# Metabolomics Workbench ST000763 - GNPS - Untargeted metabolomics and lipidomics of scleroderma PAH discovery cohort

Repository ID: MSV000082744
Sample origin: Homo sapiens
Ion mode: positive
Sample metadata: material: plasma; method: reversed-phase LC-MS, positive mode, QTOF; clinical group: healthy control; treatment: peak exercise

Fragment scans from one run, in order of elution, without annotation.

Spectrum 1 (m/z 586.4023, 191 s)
> 100.1122 <5>
> 119.0873 <24>
> 135.0800 <5>
> 273.2590 <5>
> 279.2247 <4>
> 289.2534 <9>
> 302.3039 <9>
> 323.2340 <3>
> 353.2011 <3>
> 353.2129 <8>
> 368.2035 <3>
> 487.2851 <11>
> 569.3831 <100>

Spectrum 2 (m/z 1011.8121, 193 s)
> 309.2062 <3>
> 635.4904 <3>
> 667.5200 <88>
> 727.5531 <7>
> 951.6871 <4>
> 1011.8094 <100>

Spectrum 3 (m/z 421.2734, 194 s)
> 113.0013 <17>
> 169.0260 <72>
> 257.0019 <9>
> 322.1837 <2>
> 338.2029 <2>
> 339.2091 <6>
> 421.2707 <100>

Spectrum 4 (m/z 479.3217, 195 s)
> 59.0634 <26>
> 88.0780 <6>
> 88.1128 <18>
> 89.0792 <1>
> 89.1163 <4>
> 100.1113 <1>
> 309.2162 <1>
> 358.9779 <1>
> 392.2765 <1>
> 396.1779 <1>
> 443.3556 <1>
> 461.3841 <2>
> 479.3250 <100>

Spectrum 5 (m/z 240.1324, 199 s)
> 84.0857 <4>
> 85.0418 <31>
> 115.0119 <3>
> 127.0870 <57>
> 155.0493 <2>
> 157.1008 <3>
> 164.0695 <3>
> 180.9782 <7>
> 181.0966 <3>
> 195.1201 <4>
> 198.0905 <11>
> 198.1265 <8>
> 223.1256 <17>
> 240.1354 <100>

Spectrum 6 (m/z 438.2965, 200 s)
> 113.0007 <15>
> 169.0255 <82>
> 239.1472 <9>
> 393.2901 <3>
> 421.2706 <100>
> 438.2969 <19>

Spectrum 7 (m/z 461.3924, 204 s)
> 59.0640 <35>
> 83.0891 <2>
> 100.1113 <2>
> 119.0829 <4>
> 120.0881 <3>
> 190.0955 <5>
> 373.2386 <5>
> 416.2055 <13>
> 426.3240 <9>
> 443.3294 <7>
> 461.3935 <100>

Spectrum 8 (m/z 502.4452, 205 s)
> 83.0867 <5>
> 100.1133 <74>
> 119.0850 <3>
> 185.1306 <3>
> 323.2273 <2>
> 485.2835 <3>
> 485.3479 <3>
> 502.4455 <100>

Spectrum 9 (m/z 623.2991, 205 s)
> 59.0633 <13>
> 83.0872 <1>
> 100.1134 <3>
> 101.1146 <1>
> 563.2086 <3>
> 623.2993 <100>

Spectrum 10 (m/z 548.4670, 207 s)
> 119.0860 <20>
> 133.0661 <5>
> 263.1332 <7>
> 307.1168 <4>
> 397.2014 <12>
> 513.4355 <4>
> 531.2740 <100>
> 531.4407 <9>
> 548.4639 <16>

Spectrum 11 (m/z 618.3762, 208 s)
> 88.0777 <17>
> 88.1131 <100>
> 119.0889 <19>
> 263.1313 <6>
> 397.1979 <30>
> 411.1863 <14>
> 500.1320 <11>
> 506.1948 <18>
> 531.2706 <70>
> 557.1573 <15>
> 558.1600 <8>
> 559.1675 <53>

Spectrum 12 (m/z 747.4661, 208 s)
> 177.0925 <5>
> 178.0943 <11>
> 276.0987 <15>
> 382.1456 <6>
> 438.2040 <16>
> 456.2128 <16>
> 506.1909 <64>
> 562.2498 <54>
> 614.1833 <26>
> 616.1477 <7>
> 618.3157 <100>
> 674.3771 <50>
> 687.2143 <16>
> 717.2794 <9>
> 729.4709 <8>
> 730.4157 <12>
> 730.4393 <36>
> 747.4738 <66>

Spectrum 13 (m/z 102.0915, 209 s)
> 58.0687 <9>
> 60.0477 <100>
> 60.0834 <13>
> 72.0827 <3>
> 74.0982 <6>
> 102.0939 <62>

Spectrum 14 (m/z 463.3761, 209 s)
> 59.0613 <5>
> 100.1096 <4>
> 177.0859 <5>
> 227.1994 <7>
> 240.8904 <6>
> 277.1640 <5>
> 342.0188 <9>
> 342.0280 <15>
> 389.3089 <8>
> 403.3596 <6>
> 417.3637 <4>
> 417.3897 <4>
> 427.3839 <6>
> 445.3480 <24>
> 445.3747 <21>
> 445.4141 <11>
> 446.1218 <6>
> 463.3829 <100>

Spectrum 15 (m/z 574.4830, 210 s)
> 100.1161 <4>
> 149.1289 <3>
> 277.2163 <12>
> 279.2314 <17>
> 303.2283 <3>
> 333.2802 <4>
> 455.3544 <6>
> 473.3580 <12>
> 521.4314 <9>
> 539.4417 <17>
> 557.4543 <100>
> 574.4763 <83>

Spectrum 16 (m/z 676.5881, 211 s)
> 100.1133 <13>
> 557.1684 <3>
> 616.1740 <100>
> 676.5844 <72>

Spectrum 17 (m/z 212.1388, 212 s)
> 58.0683 <9>
> 84.0870 <17>
> 85.0423 <4>
> 89.0617 <12>
> 128.0416 <23>
> 133.0834 <5>
> 142.0571 <3>
> 152.0337 <9>
> 170.0965 <3>
> 170.1251 <20>
> 195.1202 <55>
> 212.1407 <100>

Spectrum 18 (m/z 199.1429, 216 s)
> 57.9413 <6>
> 74.1000 <9>
> 97.9940 <13>
> 98.9751 <74>
> 113.9790 <5>
> 114.0317 <11>
> 115.0491 <8>
> 116.9500 <25>
> 126.9670 <6>
> 129.1054 <6>
> 138.9668 <15>
> 139.0067 <6>
> 140.0026 <18>
> 157.0995 <84>
> 157.9747 <76>
> 158.0138 <69>
> 180.9790 <10>
> 199.1436 <100>

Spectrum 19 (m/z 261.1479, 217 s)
> 59.0626 <7>
> 83.0012 <10>
> 88.1129 <15>
> 98.9758 <100>
> 99.9780 <15>
> 140.0007 <39>
> 141.0101 <21>
> 141.0493 <11>
> 158.9976 <14>
> 159.0320 <16>
> 160.0009 <17>
> 160.0146 <20>
> 160.0336 <41>
> 200.0594 <34>
> 201.0218 <13>
> 201.0635 <11>
> 220.0991 <29>
> 244.1224 <4>

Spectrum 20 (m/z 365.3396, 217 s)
> 59.0641 <14>
> 59.0705 <9>
> 67.0535 <3>
> 67.0588 <12>
> 81.0722 <34>
> 84.0820 <38>
> 109.1034 <100>
> 127.0823 <13>
> 178.0940 <10>
> 180.0753 <10>
> 194.0999 <21>
> 224.1333 <17>
> 264.1278 <24>
> 282.1601 <44>
> 323.1740 <87>
> 323.2146 <34>
> 347.2947 <7>

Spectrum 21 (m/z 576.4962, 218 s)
> 119.0852 <7>
> 279.2302 <31>
> 305.2500 <3>
> 447.3486 <3>
> 523.4513 <5>
> 531.2733 <17>
> 541.4606 <19>
> 559.4705 <100>
> 576.4930 <87>

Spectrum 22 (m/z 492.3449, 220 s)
> 83.0841 <2>
> 88.1110 <2>
> 100.1131 <29>
> 101.1165 <11>
> 101.1322 <2>
> 102.1291 <40>
> 251.0460 <11>
> 307.1040 <9>
> 307.1163 <6>
> 354.9979 <2>
> 363.1725 <26>
> 393.2234 <2>
> 409.1941 <1>
> 419.2145 <1>
> 419.2425 <12>
> 475.2967 <20>
> 490.8003 <3>
> 492.3408 <100>

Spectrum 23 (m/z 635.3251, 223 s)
> 163.1241 <1>
> 219.1708 <6>
> 219.1799 <1>
> 223.0512 <1>
> 271.2073 <6>
> 279.1106 <4>
> 279.1239 <1>
> 335.1707 <1>
> 361.0864 <7>
> 467.1388 <20>
> 501.2871 <2>
> 515.3005 <2>
> 523.1989 <18>
> 579.2573 <20>
> 579.3119 <3>
> 618.1719 <4>
> 618.2207 <2>
> 635.3245 <100>

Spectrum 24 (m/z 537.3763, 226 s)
> 83.0529 <3>
> 129.0546 <15>
> 147.0658 <5>
> 239.2397 <8>
> 282.0507 <8>
> 385.2939 <84>
> 403.3089 <100>
> 420.3731 <3>
> 436.1743 <3>
> 450.2507 <4>
> 477.3041 <3>
> 477.3365 <4>
> 502.4413 <6>
> 519.3680 <5>
> 519.4037 <4>
> 520.1364 <7>
> 520.4442 <5>
> 537.3742 <84>

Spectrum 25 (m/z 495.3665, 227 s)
> 100.1159 <8>
> 139.0708 <7>
> 323.3445 <5>
> 337.2382 <4>
> 341.3575 <6>
> 363.3188 <8>
> 379.3481 <10>
> 407.3428 <6>
> 413.2400 <6>
> 413.2635 <100>
> 421.3710 <14>
> 449.3593 <11>
> 477.3522 <21>
> 477.3953 <38>
> 478.3999 <4>
> 495.3715 <19>

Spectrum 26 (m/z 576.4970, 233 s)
> 261.2219 <3>
> 279.2310 <59>
> 447.3463 <4>
> 523.4440 <3>
> 541.4594 <12>
> 559.4695 <86>
> 576.4921 <100>

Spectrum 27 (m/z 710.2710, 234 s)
> 55.0663 <1>
> 100.1128 <24>
> 611.3992 <2>
> 614.1819 <2>
> 616.1870 <4>
> 625.4139 <6>
> 650.1356 <48>
> 650.2438 <2>
> 651.1233 <2>
> 666.4084 <3>
> 710.2710 <100>

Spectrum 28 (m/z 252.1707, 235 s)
> 101.0596 <15>
> 109.0426 <18>
> 126.0659 <17>
> 149.0268 <17>
> 151.0461 <12>
> 151.0891 <19>
> 153.0964 <17>
> 168.0750 <19>
> 168.1154 <39>
> 169.0950 <12>
> 169.1078 <30>
> 179.0980 <15>
> 194.0962 <12>
> 210.0856 <14>
> 210.1222 <28>
> 210.1634 <28>
> 235.1697 <100>
> 252.1684 <74>

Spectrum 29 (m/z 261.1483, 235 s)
> 84.0871 <8>
> 88.0756 <4>
> 98.9749 <100>
> 99.9763 <18>
> 140.0020 <31>
> 141.0015 <33>
> 141.0397 <8>
> 158.9940 <23>
> 159.0288 <11>
> 160.0353 <37>
> 201.0228 <6>
> 201.0571 <45>
> 219.1252 <21>
> 220.0911 <16>
> 220.1089 <10>
> 243.1196 <10>
> 244.1572 <3>

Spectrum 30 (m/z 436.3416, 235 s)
> 57.0738 <2>
> 71.0859 <2>
> 113.1330 <5>
> 121.0304 <2>
> 149.0220 <55>
> 167.0334 <11>
> 261.1467 <2>
> 279.1603 <11>
> 391.2820 <58>
> 419.3126 <2>
> 419.3524 <2>
> 436.3373 <100>

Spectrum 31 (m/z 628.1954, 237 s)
> 100.1119 <8>
> 171.0768 <6>
> 207.0354 <7>
> 223.0640 <20>
> 241.0718 <6>
> 267.0030 <12>
> 281.0496 <18>
> 341.0193 <26>
> 355.0682 <88>
> 371.1024 <100>
> 429.0811 <14>
> 445.1237 <42>
> 529.2783 <10>
> 529.3489 <7>
> 593.1446 <9>
> 611.2708 <7>
> 611.3004 <13>
> 628.1981 <61>

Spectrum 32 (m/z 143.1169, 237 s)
> 55.0607 <4>
> 59.0631 <24>
> 60.0499 <3>
> 83.0026 <3>
> 84.0827 <20>
> 101.0345 <4>
> 101.1087 <43>
> 102.0920 <23>
> 125.1093 <2>
> 143.1200 <100>

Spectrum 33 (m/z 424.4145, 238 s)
> 83.0878 <5>
> 100.1136 <100>
> 133.0858 <4>
> 208.1695 <5>
> 239.1508 <12>
> 308.2666 <4>
> 325.2840 <29>
> 407.3337 <7>
> 424.4147 <68>

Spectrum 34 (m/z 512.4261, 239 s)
> 74.0978 <25>
> 88.1151 <6>
> 89.0620 <7>
> 100.1123 <8>
> 129.0548 <5>
> 133.0863 <16>
> 189.0988 <5>
> 307.2966 <5>
> 309.2099 <8>
> 327.2025 <52>
> 381.3401 <23>
> 417.3274 <18>
> 421.3604 <11>
> 435.3415 <21>
> 449.3552 <11>
> 459.3494 <11>
> 477.3580 <23>
> 495.3655 <100>

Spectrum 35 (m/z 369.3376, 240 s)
> 59.0624 <12>
> 71.0889 <4>
> 85.0649 <18>
> 88.1131 <10>
> 100.1076 <7>
> 155.0840 <5>
> 166.0492 <6>
> 197.1375 <4>
> 268.0985 <2>
> 268.1332 <7>
> 270.1349 <12>
> 270.1801 <2>
> 309.2203 <5>
> 311.1704 <13>
> 324.1842 <10>
> 324.3257 <69>
> 369.3405 <100>

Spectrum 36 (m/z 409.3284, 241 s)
> 71.0859 <7>
> 149.0226 <100>
> 150.0261 <47>
> 167.0357 <13>
> 168.0354 <7>
> 261.1477 <3>
> 262.1513 <3>
> 279.1626 <10>
> 280.1644 <10>
> 392.2885 <85>
> 409.3237 <51>

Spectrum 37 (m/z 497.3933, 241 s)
> 59.0626 <38>
> 59.0685 <24>
> 62.9838 <17>
> 88.0775 <21>
> 88.1133 <23>
> 100.1115 <22>
> 104.1050 <37>
> 133.0737 <17>
> 322.2519 <39>
> 377.0627 <43>
> 392.3178 <44>
> 415.2551 <85>
> 415.2727 <75>
> 419.3512 <100>
> 439.3136 <61>
> 462.3951 <16>
> 462.4133 <16>
> 480.4083 <64>

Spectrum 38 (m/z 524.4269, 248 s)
> 100.1157 <5>
> 153.0532 <4>
> 184.0731 <3>
> 215.1385 <5>
> 279.1828 <3>
> 279.1949 <3>
> 293.2076 <7>
> 307.2243 <4>
> 363.2694 <8>
> 373.3249 <4>
> 391.3244 <6>
> 419.3509 <27>
> 461.3590 <12>
> 479.3734 <100>
> 507.2897 <5>
> 507.3517 <4>
> 507.4504 <4>
> 524.4222 <55>

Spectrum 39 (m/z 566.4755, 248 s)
> 88.0787 <4>
> 88.1134 <51>
> 100.1134 <9>
> 133.0758 <3>
> 161.1270 <6>
> 165.0914 <7>
> 233.2279 <4>
> 251.1755 <7>
> 369.3520 <100>
> 391.3071 <10>
> 415.2863 <4>
> 419.3464 <24>
> 461.3683 <5>
> 479.3683 <63>
> 506.3016 <12>
> 531.4280 <5>
> 531.4686 <4>
> 548.3667 <4>

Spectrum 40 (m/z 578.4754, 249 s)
> 100.1127 <6>
> 265.1755 <3>
> 279.1906 <4>
> 279.2367 <5>
> 280.2289 <3>
> 293.2111 <4>
> 307.2269 <4>
> 321.2424 <4>
> 335.2586 <3>
> 391.3135 <6>
> 405.3682 <4>
> 419.3499 <22>
> 449.3636 <5>
> 461.3640 <9>
> 479.3730 <93>
> 525.4653 <10>
> 543.4764 <27>
> 561.4866 <100>

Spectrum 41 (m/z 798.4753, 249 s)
> 100.1121 <2>
> 119.0839 <1>
> 149.0233 <2>
> 167.0319 <1>
> 184.0735 <1>
> 279.1561 <1>
> 279.1707 <1>
> 391.2845 <12>
> 395.2037 <2>
> 408.3252 <1>
> 411.2051 <1>
> 431.2299 <3>
> 563.2694 <1>
> 565.2993 <4>
> 639.4901 <2>
> 699.3649 <7>
> 780.5445 <4>
> 798.4777 <100>

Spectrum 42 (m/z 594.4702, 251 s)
> 55.0571 <3>
> 83.0873 <3>
> 100.1130 <37>
> 263.2311 <4>
> 279.2329 <16>
> 405.3588 <3>
> 457.0052 <4>
> 487.0573 <12>
> 495.3447 <2>
> 495.3797 <5>
> 509.2593 <6>
> 513.4692 <5>
> 523.4656 <6>
> 541.4448 <8>
> 559.4685 <22>
> 577.3736 <3>
> 577.4856 <25>
> 594.4717 <100>

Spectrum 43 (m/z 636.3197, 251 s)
> 589.2814 <11>
> 619.2936 <100>
> 636.3206 <12>

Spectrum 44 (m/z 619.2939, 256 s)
> 117.0113 <2>
> 147.0216 <1>
> 361.1593 <2>
> 498.9415 <1>
> 533.2253 <2>
> 560.1472 <1>
> 560.1677 <3>
> 563.2315 <2>
> 563.2418 <2>
> 589.2726 <9>
> 589.2957 <4>
> 617.1943 <1>
> 619.2963 <100>

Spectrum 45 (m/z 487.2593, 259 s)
> 83.0494 <4>
> 88.1106 <2>
> 88.1209 <3>
> 97.0743 <1>
> 97.0802 <3>
> 100.1150 <2>
> 147.0822 <3>
> 171.1127 <3>
> 320.9474 <3>
> 329.2433 <6>
> 339.0331 <4>
> 339.0482 <5>
> 353.1877 <24>
> 362.8560 <7>
> 382.9784 <5>
> 382.9900 <2>
> 487.2558 <100>

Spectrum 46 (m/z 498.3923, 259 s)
> 57.0758 <4>
> 88.1129 <3>
> 100.1124 <33>
> 199.0712 <20>
> 299.1563 <14>
> 299.1731 <5>
> 316.9120 <5>
> 344.9382 <8>
> 372.9720 <35>
> 378.2838 <9>
> 385.0154 <4>
> 399.2471 <100>
> 403.0059 <8>
> 411.2646 <6>
> 445.3946 <7>
> 463.4128 <14>
> 481.3562 <4>
> 481.4391 <8>

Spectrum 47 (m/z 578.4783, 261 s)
> 100.1123 <5>
> 279.2327 <4>
> 419.3528 <6>
> 443.3524 <6>
> 461.3640 <11>
> 479.3735 <93>
> 525.4662 <8>
> 543.4733 <23>
> 561.4866 <100>

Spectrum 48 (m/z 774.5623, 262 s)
> 184.0723 <23>
> 756.5519 <82>
> 774.5571 <100>

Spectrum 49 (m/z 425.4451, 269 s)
> 88.0768 <74>
> 88.1133 <100>
> 326.2885 <4>
> 407.2499 <4>
> 425.4484 <27>

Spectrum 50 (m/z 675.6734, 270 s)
> 184.0733 <55>
> 185.0777 <19>
> 186.0767 <9>
> 321.3158 <11>
> 338.3434 <100>
> 615.1690 <3>
> 616.1795 <9>
> 675.6784 <36>

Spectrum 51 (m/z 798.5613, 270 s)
> 184.0734 <20>
> 279.1632 <2>
> 391.2836 <11>
> 780.5503 <68>
> 798.5567 <100>

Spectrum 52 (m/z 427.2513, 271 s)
> 84.0821 <1>
> 88.0770 <1>
> 100.1102 <2>
> 101.1094 <1>
> 128.9457 <1>
> 164.9854 <12>
> 179.0007 <20>
> 180.9721 <2>
> 194.9938 <1>
> 219.0331 <1>
> 247.0657 <9>
> 261.0745 <5>
> 344.9853 <2>
> 366.9949 <3>
> 410.4009 <1>
> 427.2493 <100>

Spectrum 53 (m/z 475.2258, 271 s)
> 147.0212 <7>
> 148.0228 <3>
> 361.0960 <3>
> 362.1028 <5>
> 363.1037 <5>
> 417.1582 <7>
> 418.1640 <30>
> 419.1652 <100>
> 475.2270 <67>

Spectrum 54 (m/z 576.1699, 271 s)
> 88.1126 <4>
> 299.0259 <10>
> 315.0175 <5>
> 315.0501 <6>
> 463.0454 <35>
> 479.0831 <95>
> 503.3003 <6>
> 520.1033 <40>
> 520.1219 <11>
> 535.1350 <9>
> 541.4582 <8>
> 559.4501 <3>
> 559.4777 <14>
> 576.1688 <100>

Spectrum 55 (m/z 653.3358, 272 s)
> 100.1155 <1>
> 180.9759 <1>
> 184.0831 <1>
> 189.0270 <2>
> 241.0605 <4>
> 323.1759 <1>
> 353.1942 <1>
> 383.1996 <1>
> 391.1129 <4>
> 401.2104 <1>
> 447.1541 <1>
> 447.1749 <9>
> 548.3738 <1>
> 549.3394 <4>
> 593.3178 <1>
> 608.3342 <3>
> 615.1690 <2>
> 653.3326 <100>

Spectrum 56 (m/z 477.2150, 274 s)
> 213.1630 <4>
> 215.1426 <11>
> 223.0517 <16>
> 243.1741 <4>
> 271.2058 <19>
> 279.1150 <29>
> 305.0345 <14>
> 335.1772 <60>
> 361.0973 <40>
> 417.1593 <100>
> 477.2159 <7>

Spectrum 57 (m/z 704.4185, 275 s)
> 184.0730 <4>
> 399.1422 <4>
> 605.3148 <100>
> 617.1841 <8>
> 643.3080 <5>
> 644.2974 <25>
> 704.4116 <50>

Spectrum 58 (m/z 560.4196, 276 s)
> 88.0778 <3>
> 88.1136 <21>
> 361.1798 <1>
> 361.2026 <3>
> 417.2448 <4>
> 417.2645 <3>
> 473.3116 <9>
> 524.4706 <1>
> 542.4777 <3>
> 543.3633 <3>
> 560.4204 <100>

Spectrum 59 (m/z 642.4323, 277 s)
> 512.1919 <9>
> 513.1960 <10>
> 568.2554 <4>
> 569.2565 <12>
> 624.3204 <4>
> 625.3221 <100>
> 625.4105 <4>
> 642.4346 <4>

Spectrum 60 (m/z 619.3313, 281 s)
> 509.1844 <36>
> 619.3236 <100>

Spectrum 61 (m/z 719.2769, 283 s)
> 99.0931 <1>
> 184.0728 <21>
> 367.0968 <1>
> 659.2553 <2>
> 701.5589 <3>
> 717.2658 <1>
> 719.2775 <100>

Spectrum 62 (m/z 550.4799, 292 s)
> 88.0770 <5>
> 88.1131 <27>
> 100.1152 <7>
> 155.0694 <3>
> 165.0919 <8>
> 221.0870 <2>
> 318.1059 <1>
> 383.2944 <2>
> 383.3814 <2>
> 429.3758 <2>
> 433.3701 <10>
> 490.2525 <7>
> 490.2803 <2>
> 509.3159 <2>
> 515.4600 <4>
> 533.3872 <15>
> 533.4348 <1>
> 550.4808 <100>

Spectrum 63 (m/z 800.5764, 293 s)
> 184.0731 <13>
> 523.4708 <8>
> 782.5648 <31>
> 783.4962 <1>
> 800.5750 <100>

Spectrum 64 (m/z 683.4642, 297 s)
> 59.0630 <5>
> 410.2638 <1>
> 454.1298 <1>
> 494.3820 <2>
> 510.1920 <1>
> 511.1984 <4>
> 545.2749 <1>
> 563.2995 <1>
> 567.2335 <2>
> 567.2654 <1>
> 610.2717 <1>
> 622.3216 <1>
> 623.1766 <1>
> 623.3132 <22>
> 623.4333 <5>
> 623.4595 <2>
> 666.4708 <2>
> 683.4604 <100>

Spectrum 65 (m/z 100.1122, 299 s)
> 53.0420 <4>
> 55.0581 <100>
> 83.0880 <67>
> 100.1146 <58>

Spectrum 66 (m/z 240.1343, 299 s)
> 84.0810 <3>
> 85.0414 <40>
> 127.0881 <63>
> 149.0230 <3>
> 156.0779 <3>
> 164.0814 <4>
> 180.1096 <4>
> 180.9762 <4>
> 195.1227 <4>
> 198.0885 <5>
> 222.1674 <2>
> 223.1088 <2>
> 240.1340 <100>

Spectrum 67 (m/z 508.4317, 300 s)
> 88.1176 <23>
> 100.1137 <100>
> 118.1241 <68>
> 224.0184 <25>
> 463.3769 <54>
> 491.3009 <37>

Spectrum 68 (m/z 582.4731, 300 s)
> 88.0775 <100>
> 88.1136 <72>
> 100.1090 <13>
> 413.3225 <20>
> 431.3254 <16>
> 431.3430 <4>
> 547.4923 <14>
> 565.3970 <5>
> 565.4255 <18>

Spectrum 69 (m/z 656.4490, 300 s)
> 119.0847 <25>
> 309.0461 <27>
> 591.3770 <16>
> 639.3381 <10>
> 639.4167 <100>
> 639.4623 <50>

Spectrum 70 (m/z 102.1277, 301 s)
> 58.0681 <9>
> 60.0479 <69>
> 60.0843 <17>
> 72.0830 <2>
> 74.0991 <7>
> 102.1297 <100>

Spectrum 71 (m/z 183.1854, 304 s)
> 55.0569 <4>
> 58.0304 <1>
> 59.0622 <6>
> 67.0562 <3>
> 99.0503 <4>
> 101.1043 <5>
> 105.9525 <2>
> 124.1158 <10>
> 137.1030 <9>
> 141.1006 <13>
> 141.1516 <5>
> 142.1259 <5>
> 165.9761 <5>
> 183.1876 <100>

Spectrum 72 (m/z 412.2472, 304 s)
> 83.0867 <17>
> 88.1183 <4>
> 100.1123 <98>
> 395.3885 <3>
> 412.2435 <100>

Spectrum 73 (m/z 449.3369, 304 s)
> 59.0629 <51>
> 100.1141 <2>
> 127.0879 <2>
> 350.3269 <11>
> 350.3430 <9>
> 366.2156 <2>
> 449.3398 <100>

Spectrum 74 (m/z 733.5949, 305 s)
> 184.0732 <29>
> 675.5423 <100>
> 733.5931 <19>
